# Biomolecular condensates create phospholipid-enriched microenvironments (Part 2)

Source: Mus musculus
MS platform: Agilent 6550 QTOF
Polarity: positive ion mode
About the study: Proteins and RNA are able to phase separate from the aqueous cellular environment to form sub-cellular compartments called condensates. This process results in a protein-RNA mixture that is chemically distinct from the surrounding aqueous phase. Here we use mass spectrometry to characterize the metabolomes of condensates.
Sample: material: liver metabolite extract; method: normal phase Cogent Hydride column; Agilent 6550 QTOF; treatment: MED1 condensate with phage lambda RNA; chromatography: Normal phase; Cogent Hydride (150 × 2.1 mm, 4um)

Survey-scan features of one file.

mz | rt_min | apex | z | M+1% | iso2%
255.2 | 4.80 | 3.6e4 | - | - | -
930.2 | 4.81 | 5.7e4 | 1 | 38 | -
901.2 | 4.81 | 4.1e4 | - | - | -
332.1 | 4.81 | 3.9e4 | - | - | -
638.1 | 4.81 | 3.7e4 | - | - | -
269.2 | 4.83 | 3.6e4 | - | - | -
415.2 | 4.85 | 3.8e4 | - | - | -
241.2 | 4.88 | 3.8e4 | - | - | -
288.1 | 5.23 | 1.0e6 | 1 | 10 | 5
575.1 | 5.23 | 2.9e5 | 1 | 21 | 12
867.2 | 5.23 | 2.7e5 | 1 | 32 | 18
1154.3 | 5.23 | 9.0e4 | 1 | 43 | 27
270.1 | 5.24 | 9.8e4 | - | - | -
862.2 | 5.24 | 6.2e4 | - | - | -
168.0 | 5.24 | 3.6e4 | - | - | -
344.2 | 5.29 | 1.6e5 | 1 | 18 | -
136.1 | 5.36 | 1.5e5 | - | - | -
930.2 | 5.44 | 3.6e4 | - | - | -
59.1 | 5.89 | 4.9e4 | - | - | -
388.3 | 5.94 | 1.6e5 | 1 | 19 | -
159.1 | 6.17 | 1.4e5 | - | - | -
129.1 | 6.22 | 6.6e4 | - | - | -
173.1 | 6.48 | 5.7e4 | - | - | -
432.3 | 6.50 | 1.0e5 | - | - | -
126.0 | 6.65 | 1.1e6 | 1 | 3 | 4
668.1 | 6.67 | 3.0e5 | 1 | 22 | 17
251.0 | 6.67 | 7.8e4 | - | - | -
1085.2 | 6.68 | 1.0e5 | 1 | 37 | 27
1210.3 | 6.68 | 6.6e4 | 1 | 41 | -
835.2 | 6.70 | 1.5e5 | 1 | 29 | 16
960.2 | 6.70 | 1.1e5 | 1 | 32 | -
476.3 | 6.98 | 5.9e4 | - | - | -
143.1 | 7.03 | 1.8e5 | - | - | -
284.1 | 7.06 | 6.0e4 | - | - | -
520.3 | 7.41 | 4.2e4 | - | - | -
580.2 | 7.46 | 5.1e4 | - | - | -
921.2 | 7.53 | 2.0e5 | 1 | 34 | -
317.1 | 7.53 | 9.0e4 | - | - | -
901.2 | 7.53 | 7.3e4 | - | - | -
609.1 | 7.53 | 6.1e4 | - | - | -
247.1 | 7.89 | 1.2e5 | - | - | -
233.1 | 7.92 | 7.8e4 | - | - | -
188.1 | 7.99 | 4.3e4 | - | - | -
189.1 | 8.01 | 3.6e5 | - | - | -
900.2 | 8.04 | 1.0e5 | 1 | 31 | -
351.2 | 8.09 | 4.5e4 | - | - | -
859.2 | 8.19 | 4.5e4 | - | - | -
405.0 | 8.20 | 4.0e4 | - | - | -
166.1 | 8.22 | 3.6e5 | 1 | 11 | -
120.1 | 8.22 | 1.2e5 | - | - | -
187.1 | 8.29 | 2.3e5 | - | - | -
182.1 | 8.32 | 2.0e5 | - | - | -
574.1 | 8.39 | 2.1e5 | 1 | 20 | -
342.1 | 8.42 | 3.4e4 | - | - | -
176.1 | 8.48 | 3.0e5 | - | - | -
190.1 | 8.48 | 2.0e5 | - | - | -
102.1 | 8.48 | 5.6e4 | - | - | -
194.1 | 8.50 | 4.7e5 | 1 | 9 | -
284.1 | 8.50 | 7.7e4 | - | - | -
294.2 | 8.52 | 2.2e5 | - | - | -
350.1 | 8.52 | 7.3e4 | - | - | -
276.1 | 8.55 | 4.1e4 | - | - | -
150.1 | 8.58 | 2.6e5 | - | - | -
666.1 | 8.58 | 1.2e5 | - | - | -
133.0 | 8.58 | 5.1e4 | - | - | -
132.1 | 8.62 | 1.6e6 | 1 | 7 | -
235.1 | 8.70 | 3.1e5 | 1 | 11 | -
315.1 | 8.75 | 5.4e5 | 1 | 12 | -
331.1 | 8.78 | 4.6e5 | 1 | 12 | 9
274.1 | 8.78 | 1.3e5 | - | - | -
131.1 | 8.80 | 1.1e5 | - | - | -
132.1 | 8.82 | 1.5e6 | 1 | 7 | -
86.1 | 8.82 | 4.3e5 | 1 | 7 | -
178.1 | 8.83 | 2.3e5 | - | - | -
192.1 | 8.83 | 3.5e4 | - | - | -
162.1 | 8.85 | 2.0e5 | - | - | -
832.6 | 8.85 | 1.0e5 | 1 | 54 | -
834.6 | 8.85 | 8.7e4 | 1 | 50 | -
252.1 | 8.85 | 6.6e4 | - | - | -
830.6 | 8.85 | 3.8e4 | 1 | 54 | -
810.6 | 8.90 | 1.9e5 | 1 | 45 | 17
317.1 | 8.90 | 4.2e4 | - | - | -
888.6 | 8.90 | 3.6e4 | 1 | 53 | -
806.6 | 8.91 | 7.1e5 | 1 | 50 | -
884.5 | 8.91 | 1.3e5 | 1 | 59 | -
804.6 | 8.91 | 5.5e4 | 1 | 49 | -
470.1 | 8.93 | 3.8e4 | - | - | -
782.6 | 8.96 | 6.2e5 | 1 | 49 | -
780.6 | 8.96 | 1.8e5 | 1 | 46 | -
860.5 | 8.96 | 1.3e5 | 1 | 52 | -
858.5 | 8.98 | 3.8e4 | - | - | -
309.1 | 9.00 | 7.8e5 | 1 | 13 | -
343.3 | 9.00 | 7.2e4 | - | - | -
306.1 | 9.03 | 3.8e4 | - | - | -
784.6 | 9.05 | 3.0e5 | 1 | 46 | -
862.6 | 9.05 | 6.5e4 | 1 | 54 | -
206.1 | 9.05 | 3.6e4 | - | - | -
786.6 | 9.06 | 2.6e5 | 1 | 45 | 15
560.1 | 9.06 | 1.8e5 | 1 | 17 | -
380.1 | 9.06 | 8.3e4 | - | - | -
864.6 | 9.06 | 5.6e4 | 1 | 55 | -
264.1 | 9.10 | 1.0e6 | 1 | 10 | 2
234.1 | 9.10 | 1.3e5 | - | - | -
233.1 | 9.10 | 6.0e4 | - | - | -
190.1 | 9.11 | 1.8e5 | - | - | -
756.6 | 9.11 | 1.2e5 | 1 | 46 | -
302.0 | 9.11 | 6.4e4 | - | - | -
758.6 | 9.13 | 1.1e6 | 1 | 46 | 30
836.5 | 9.13 | 2.1e5 | 1 | 51 | -
130.1 | 9.13 | 7.4e4 | - | - | -
280.1 | 9.15 | 2.3e5 | 1 | 14 | -
148.1 | 9.15 | 1.3e5 | - | - | -
262.1 | 9.15 | 1.2e5 | - | - | -
631.1 | 9.15 | 3.9e4 | - | - | -
282.1 | 9.18 | 7.2e4 | - | - | -
732.6 | 9.18 | 5.2e4 | 1 | 42 | -
134.0 | 9.21 | 3.0e5 | - | - | -
180.1 | 9.21 | 2.1e5 | - | - | -
88.0 | 9.21 | 8.3e4 | - | - | -
60.0 | 9.21 | 4.9e4 | - | - | -
148.1 | 9.21 | 4.2e4 | - | - | -
734.6 | 9.21 | 3.9e4 | 1 | 47 | -
272.1 | 9.23 | 3.8e4 | - | - | -
205.1 | 9.25 | 6.1e4 | - | - | -
131.1 | 9.26 | 9.0e4 | - | - | -
348.1 | 9.28 | 1.6e5 | 1 | 17 | -
231.1 | 9.28 | 7.9e4 | - | - | -
59.1 | 9.28 | 5.4e4 | - | - | -
118.1 | 9.29 | 2.0e6 | 1 | 5 | -
72.1 | 9.29 | 3.2e5 | - | - | -
368.1 | 9.29 | 6.4e4 | - | - | -
355.0 | 9.33 | 1.4e5 | 1 | 12 | -
357.0 | 9.33 | 7.6e4 | 1 | 22 | -
359.0 | 9.33 | 4.8e4 | - | - | -
251.1 | 9.35 | 1.9e5 | 1 | 11 | -
378.1 | 9.35 | 7.0e4 | - | - | -
321.1 | 9.38 | 1.2e5 | 1 | 15 | -
470.1 | 9.41 | 1.5e6 | 1 | 19 | 6
220.1 | 9.41 | 4.3e5 | 1 | 9 | -
114.1 | 9.41 | 3.6e5 | 1 | 6 | -
310.1 | 9.41 | 2.6e5 | 1 | 13 | -
190.1 | 9.41 | 3.5e4 | - | - | -
292.1 | 9.43 | 6.6e4 | - | - | -
349.0 | 9.44 | 5.8e5 | 1 | 14 | -
351.0 | 9.44 | 2.4e5 | 1 | 15 | 14
697.0 | 9.44 | 6.1e4 | 1 | 35 | -
641.1 | 9.44 | 4.2e4 | - | - | -
261.1 | 9.46 | 7.7e4 | - | - | -
699.0 | 9.46 | 5.1e4 | 1 | 33 | -
371.1 | 9.49 | 1.8e5 | 1 | 18 | -
224.1 | 9.49 | 4.4e4 | - | - | -
89.1 | 9.53 | 6.0e4 | - | - | -
177.1 | 9.56 | 4.1e4 | - | - | -
366.1 | 9.58 | 7.7e4 | - | - | -
159.1 | 9.59 | 4.6e4 | - | - | -
120.1 | 9.61 | 7.7e5 | 1 | 5 | -
102.1 | 9.61 | 1.2e5 | - | - | -
74.1 | 9.61 | 5.8e4 | - | - | -
385.1 | 9.68 | 2.3e5 | 1 | 19 | -
307.1 | 9.69 | 2.3e7 | - | - | -
174.1 | 9.69 | 1.8e5 | - | - | -
201.1 | 9.71 | 4.0e4 | - | - | -
203.1 | 9.72 | 9.9e4 | - | - | -
261.1 | 9.72 | 9.6e4 | - | - | -
291.1 | 9.74 | 2.0e5 | 1 | 12 | -
346.1 | 9.74 | 8.1e4 | - | - | -
365.2 | 9.74 | 4.8e4 | - | - | -
308.1 | 9.78 | 4.4e6 | 1 | 21 | 8
345.1 | 9.78 | 6.3e5 | 1 | 14 | 9
615.2 | 9.78 | 2.2e5 | 1 | 24 | -
322.1 | 9.78 | 3.7e4 | - | - | -
308.1 | 9.79 | 8.3e6 | 1 | 12 | 4
329.1 | 9.79 | 1.2e6 | 1 | 12 | -
179.0 | 9.79 | 4.8e4 | - | - | -
263.1 | 9.86 | 1.1e5 | - | - | -
386.1 | 9.86 | 3.9e4 | - | - | -
259.1 | 9.89 | 3.4e4 | - | - | -
290.3 | 9.91 | 1.5e5 | 1 | 20 | -
148.1 | 9.92 | 1.6e6 | 1 | 6 | -
315.1 | 9.92 | 2.8e5 | 1 | 11 | -
130.1 | 9.92 | 2.4e5 | 1 | 12 | -
331.1 | 9.92 | 2.3e5 | 1 | 12 | -
205.1 | 9.92 | 1.7e5 | - | - | -
84.0 | 9.92 | 1.0e5 | - | - | -
102.1 | 9.92 | 5.7e4 | - | - | -
295.1 | 9.94 | 1.5e5 | - | - | -
235.1 | 9.94 | 8.1e4 | - | - | -
118.1 | 9.94 | 5.8e4 | - | - | -
249.1 | 9.97 | 4.0e5 | 1 | 11 | -
176.1 | 9.97 | 5.4e4 | - | - | -
306.1 | 9.97 | 4.4e4 | - | - | -
314.1 | 10.01 | 4.1e5 | - | - | -
330.1 | 10.01 | 2.4e5 | - | - | -
370.1 | 10.02 | 1.2e5 | - | - | -
292.1 | 10.06 | 2.0e7 | - | - | -
159.1 | 10.06 | 1.0e5 | - | - | -
188.1 | 10.07 | 2.3e5 | - | - | -
246.1 | 10.07 | 1.0e5 | - | - | -
186.1 | 10.07 | 8.4e4 | - | - | -
349.1 | 10.09 | 6.9e5 | 1 | 4 | 6
234.1 | 10.12 | 1.8e5 | - | - | -
350.1 | 10.12 | 1.0e5 | 1 | 37 | -
636.1 | 10.12 | 1.0e5 | - | - | -
118.1 | 10.12 | 5.3e4 | - | - | -
703.6 | 10.12 | 3.9e4 | - | - | -
217.1 | 10.14 | 4.1e5 | 1 | 10 | -
345.1 | 10.14 | 4.2e4 | - | - | -
90.1 | 10.16 | 4.7e5 | 1 | 4 | -
44.0 | 10.16 | 1.6e5 | - | - | -
637.1 | 10.16 | 1.3e5 | - | - | -
345.0 | 10.16 | 7.8e4 | - | - | -
346.0 | 10.17 | 2.2e5 | 1 | 11 | -
252.1 | 10.17 | 4.2e4 | - | - | -
638.1 | 10.21 | 1.6e5 | 1 | 23 | -
143.1 | 10.27 | 8.7e4 | - | - | -
173.1 | 10.27 | 3.4e4 | - | - | -
127.1 | 10.29 | 2.6e5 | - | - | -
247.1 | 10.34 | 1.3e5 | - | - | -
544.3 | 10.35 | 3.5e4 | - | - | -
293.2 | 10.37 | 1.5e6 | - | - | -
607.2 | 10.37 | 6.1e5 | 1 | 37 | 22
315.1 | 10.37 | 2.5e5 | - | - | -
899.2 | 10.37 | 7.1e4 | - | - | -
147.1 | 10.47 | 5.7e5 | 1 | 7 | -
130.1 | 10.47 | 2.5e5 | - | - | -
385.1 | 10.47 | 4.8e4 | - | - | -
84.0 | 10.47 | 3.5e4 | - | - | -
233.1 | 10.50 | 7.2e4 | - | - | -
664.1 | 10.52 | 4.9e5 | 1 | 24 | -
332.6 | 10.52 | 8.7e4 | - | - | -
520.3 | 10.54 | 1.1e5 | 1 | 33 | -
189.1 | 10.57 | 2.8e5 | - | - | -
187.1 | 10.57 | 1.2e5 | - | - | -
568.3 | 10.57 | 9.9e4 | 1 | 31 | -
162.1 | 10.57 | 5.6e4 | - | - | -
159.1 | 10.57 | 4.3e4 | - | - | -
131.1 | 10.57 | 3.9e4 | - | - | -
360.4 | 10.57 | 3.5e4 | - | - | -
307.1 | 10.59 | 4.7e6 | 1 | 11 | 2
371.1 | 10.59 | 1.3e5 | 1 | 18 | -
217.1 | 10.59 | 6.0e4 | - | - | -
118.1 | 10.59 | 4.5e4 | - | - | -
249.1 | 10.59 | 3.9e4 | - | - | -
222.1 | 10.59 | 3.5e4 | - | - | -
331.1 | 10.60 | 1.0e5 | - | - | -
235.1 | 10.63 | 2.3e5 | - | - | -
544.3 | 10.63 | 1.3e5 | 1 | 32 | -
602.3 | 10.63 | 5.3e4 | - | - | -
524.4 | 10.65 | 4.7e5 | 1 | 27 | -
180.1 | 10.65 | 6.1e4 | - | - | -
426.4 | 10.65 | 4.3e4 | - | - | -
332.3 | 10.67 | 2.0e5 | 1 | 26 | -
198.1 | 10.67 | 5.4e4 | - | - | -
230.1 | 10.70 | 3.7e5 | 1 | 11 | -
234.1 | 10.70 | 2.4e5 | - | - | -
522.4 | 10.70 | 1.4e5 | 1 | 28 | -
304.3 | 10.80 | 1.6e5 | - | - | -
496.3 | 10.82 | 2.4e5 | 1 | 27 | -
624.1 | 10.85 | 4.7e4 | - | - | -
916.2 | 10.85 | 4.7e4 | - | - | -
116.1 | 10.87 | 8.1e4 | - | - | -
242.3 | 10.90 | 3.8e4 | - | - | -
274.3 | 10.95 | 7.1e4 | - | - | -
293.1 | 10.98 | 2.4e7 | 1 | 22 | 4
160.1 | 10.98 | 4.6e5 | 1 | 8 | -
915.2 | 11.08 | 1.9e5 | 1 | 34 | -
623.1 | 11.10 | 3.3e5 | 1 | 24 | -
331.0 | 11.12 | 1.4e5 | - | - | -
857.2 | 11.12 | 9.2e4 | - | - | -
235.1 | 11.13 | 8.4e6 | 1 | 8 | 1
217.1 | 11.15 | 6.3e4 | - | - | -
130.2 | 11.15 | 3.6e4 | - | - | -
185.2 | 11.18 | 7.1e4 | - | - | -
153.1 | 11.18 | 3.7e4 | - | - | -
132.1 | 11.21 | 1.4e6 | 1 | 5 | -
348.1 | 11.26 | 6.2e5 | 1 | 12 | -
139.1 | 11.26 | 1.1e5 | - | - | -
233.1 | 11.28 | 6.0e4 | - | - | -
222.1 | 11.28 | 3.7e4 | - | - | -
141.1 | 11.30 | 4.4e4 | - | - | -
235.2 | 11.31 | 5.7e5 | 1 | 16 | -
104.1 | 11.31 | 2.7e5 | - | - | -
189.1 | 11.31 | 2.1e5 | - | - | -
143.1 | 11.31 | 7.4e4 | - | - | -
171.1 | 11.31 | 6.9e4 | - | - | -
254.2 | 11.31 | 6.7e4 | - | - | -
307.1 | 11.33 | 2.5e6 | 1 | 12 | 2
145.1 | 11.38 | 3.6e4 | - | - | -
249.1 | 11.40 | 1.3e6 | 1 | 10 | 2
125.1 | 11.41 | 8.1e4 | - | - | -
240.2 | 11.41 | 7.5e4 | - | - | -
187.1 | 11.43 | 5.6e6 | 1 | 7 | -
210.1 | 11.48 | 4.0e5 | 1 | 10 | -
125.1 | 11.48 | 1.4e5 | - | - | -
127.1 | 11.49 | 5.8e4 | - | - | -
122.1 | 11.51 | 4.5e5 | 1 | 6 | -
226.2 | 11.51 | 3.1e5 | 1 | 15 | -
201.1 | 11.51 | 6.1e4 | - | - | -
157.1 | 11.51 | 5.5e4 | - | - | -
613.2 | 11.53 | 4.8e5 | 1 | 24 | 14
352.1 | 11.53 | 1.9e5 | - | - | -
60.1 | 11.53 | 7.3e4 | - | - | -
239.2 | 11.53 | 5.4e4 | - | - | -
143.1 | 11.58 | 4.2e5 | 1 | 8 | -
138.1 | 11.58 | 2.2e5 | - | - | -
288.2 | 11.58 | 1.7e5 | 1 | 18 | -
212.2 | 11.60 | 1.3e5 | 1 | 15 | -
124.1 | 11.61 | 6.1e5 | - | - | -
111.1 | 11.61 | 2.0e5 | - | - | -
235.2 | 11.63 | 2.9e5 | 1 | 12 | -
428.0 | 11.63 | 4.8e4 | - | - | -
260.2 | 11.63 | 4.4e4 | - | - | -
102.1 | 11.64 | 2.3e5 | - | - | -
190.2 | 11.64 | 1.7e5 | - | - | -
216.1 | 11.64 | 4.9e4 | - | - | -
97.1 | 11.66 | 6.2e4 | - | - | -
139.1 | 11.66 | 4.7e4 | - | - | -
177.1 | 11.69 | 7.5e4 | 1 | 21 | -
118.1 | 11.71 | 1.4e7 | 1 | 5 | -
176.1 | 11.73 | 2.1e6 | 1 | 8 | 1
315.1 | 11.73 | 4.9e5 | 1 | 11 | -
122.1 | 11.74 | 1.3e5 | - | - | -
629.2 | 11.74 | 5.5e4 | - | - | -
225.1 | 11.76 | 3.9e4 | - | - | -
351.2 | 11.78 | 1.4e6 | 1 | 14 | 2
198.2 | 11.78 | 4.1e4 | - | - | -
187.1 | 11.79 | 2.3e5 | 1 | 9 | -
337.9 | 11.88 | 4.4e4 | - | - | -
59.1 | 11.89 | 2.8e5 | - | - | -
191.1 | 11.89 | 1.6e5 | 1 | 8 | -
367.1 | 11.91 | 2.7e5 | 1 | 9 | -
115.1 | 11.96 | 3.5e4 | - | - | -
277.1 | 11.97 | 6.8e4 | - | - | -
205.1 | 12.01 | 8.3e4 | - | - | -
158.1 | 12.04 | 4.4e5 | 1 | 9 | -
216.2 | 12.04 | 4.0e4 | - | - | -
144.1 | 12.07 | 1.2e6 | 1 | 8 | 5
156.1 | 12.07 | 1.3e5 | - | - | -
202.2 | 12.07 | 1.2e5 | 1 | 11 | -
138.1 | 12.09 | 1.4e5 | - | - | -
260.2 | 12.11 | 5.8e5 | 1 | 16 | -
191.1 | 12.24 | 2.8e5 | 1 | 8 | -
143.1 | 12.26 | 7.1e4 | - | - | -
365.2 | 12.49 | 1.1e5 | - | - | -
177.1 | 12.57 | 1.6e6 | 1 | 6 | 1
173.1 | 12.57 | 1.1e5 | - | - | -
246.2 | 12.59 | 2.0e5 | 1 | 11 | 8
102.1 | 12.59 | 4.1e4 | - | - | -
247.2 | 12.65 | 1.1e5 | 1 | 15 | -
205.1 | 12.69 | 2.2e5 | 1 | 11 | -
186.1 | 12.77 | 1.5e5 | - | - | -
248.1 | 12.88 | 7.5e4 | - | - | -
232.2 | 13.12 | 2.4e6 | 1 | 11 | 1
129.1 | 13.12 | 1.1e6 | 1 | 5 | -
276.2 | 13.13 | 5.6e4 | - | - | -
489.1 | 13.45 | 5.9e4 | - | - | -
309.1 | 13.50 | 7.0e4 | - | - | -
224.1 | 13.65 | 5.6e5 | 1 | 14 | -
306.2 | 13.71 | 1.1e5 | - | - | -
261.1 | 13.78 | 3.1e5 | 1 | 17 | -
262.1 | 13.78 | 7.3e4 | - | - | -
218.1 | 13.81 | 5.5e5 | 1 | 12 | -
194.1 | 13.83 | 4.8e4 | - | - | -
276.1 | 13.88 | 1.5e5 | - | - | -
290.2 | 13.88 | 5.5e4 | - | - | -
118.1 | 13.94 | 4.2e5 | 1 | 7 | -
276.2 | 13.96 | 5.2e4 | - | - | -
262.2 | 14.11 | 3.9e4 | - | - | -
248.1 | 14.31 | 5.5e5 | 1 | 13 | -
189.1 | 14.36 | 4.9e5 | 1 | 9 | -
371.1 | 14.36 | 1.4e5 | - | - | -
249.1 | 14.37 | 4.5e4 | - | - | -
385.1 | 14.37 | 4.1e4 | - | - | -
204.1 | 14.49 | 4.4e6 | 1 | 9 | 1
141.1 | 14.65 | 2.0e5 | - | - | -
131.1 | 14.89 | 6.8e4 | - | - | -
292.1 | 14.95 | 4.6e5 | - | - | -
247.1 | 14.95 | 1.2e5 | - | - | -
162.1 | 15.13 | 5.8e6 | 1 | 7 | 1
147.1 | 15.23 | 8.1e4 | - | - | -
258.1 | 15.32 | 3.1e6 | 1 | 9 | 1
336.1 | 15.32 | 3.6e5 | 1 | 14 | -
362.1 | 15.32 | 8.3e4 | - | - | -
308.1 | 16.36 | 7.1e5 | - | - | -
309.1 | 16.46 | 1.4e5 | - | - | -
307.1 | 16.47 | 6.4e6 | - | - | -
174.1 | 16.74 | 3.8e4 | - | - | -
235.1 | 16.80 | 5.1e5 | 1 | 10 | -
132.1 | 17.27 | 1.2e5 | - | - | -
296.1 | 17.47 | 5.7e4 | - | - | -
295.1 | 17.55 | 5.5e5 | - | - | -
160.1 | 17.65 | 3.0e5 | - | - | -
294.1 | 17.66 | 3.4e6 | - | - | -
930.2 | 17.71 | 4.7e4 | - | - | -
638.1 | 17.78 | 5.9e4 | - | - | -
346.0 | 17.86 | 2.6e5 | 1 | 15 | -
146.1 | 18.21 | 7.8e4 | - | - | -
133.1 | 18.36 | 8.9e4 | - | - | -
147.1 | 18.39 | 1.4e5 | - | - | -
367.1 | 19.19 | 1.7e5 | - | - | -
